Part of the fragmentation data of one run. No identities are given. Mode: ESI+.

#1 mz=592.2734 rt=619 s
main peaks (over 25%):
305.136
other peaks (up to 25%):
177.088 183.065 195.101 287.126 305.238 306.146 345.130 503.198 521.222

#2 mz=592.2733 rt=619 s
main peaks (over 25%):
195.104 305.136
other peaks (up to 25%):
165.091 177.094 277.136 287.131 306.140 345.120 521.222 539.219

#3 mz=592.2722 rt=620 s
main peaks (over 25%):
195.100 305.140
other peaks (up to 25%):
175.079 269.119 279.118 287.127 306.143 345.136 521.232 592.264

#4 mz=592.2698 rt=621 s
main peaks (over 25%):
305.137
other peaks (up to 25%):
159.096 193.079 195.102 287.129 288.141 306.140 307.142 521.210 592.270

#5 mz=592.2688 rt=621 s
main peaks (over 25%):
305.138 306.147
other peaks (up to 25%):
81.074 85.063 175.076 177.091 195.102 287.133 345.132 521.209

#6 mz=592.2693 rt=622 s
main peaks (over 25%):
287.126 305.136
other peaks (up to 25%):
159.084 195.103 253.109 288.130 306.144 307.135 345.141 521.219

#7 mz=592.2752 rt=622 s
main peaks (over 25%):
305.136
other peaks (up to 25%):
159.081 177.087 195.102 253.109 287.126 306.141 307.139 345.138 521.202

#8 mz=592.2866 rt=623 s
main peaks (over 25%):
305.138
other peaks (up to 25%):
85.063 177.087 183.063 195.104 287.125 306.143 327.119 345.137 539.234

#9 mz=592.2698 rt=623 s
main peaks (over 25%):
305.139
other peaks (up to 25%):
195.102 253.114 261.123 279.118 287.131 306.145 345.137 521.223 539.226

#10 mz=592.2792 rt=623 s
main peaks (over 25%):
195.101 305.139
other peaks (up to 25%):
159.087 277.113 287.131 288.154 306.144 345.140 521.209 539.235

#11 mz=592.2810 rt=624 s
main peaks (over 25%):
305.138
other peaks (up to 25%):
85.063 175.077 195.103 287.129 306.145 329.145 475.190 521.212 592.280

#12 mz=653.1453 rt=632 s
main peaks (over 25%):
299.054
other peaks (up to 25%):
247.123 271.061 272.065 300.059 301.071 461.099

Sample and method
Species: Eremophila saligna
Instrument: micrOTOF-Q II
Run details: setting: eremean; phylogenetic clade: ag; material: leaf extract
Project: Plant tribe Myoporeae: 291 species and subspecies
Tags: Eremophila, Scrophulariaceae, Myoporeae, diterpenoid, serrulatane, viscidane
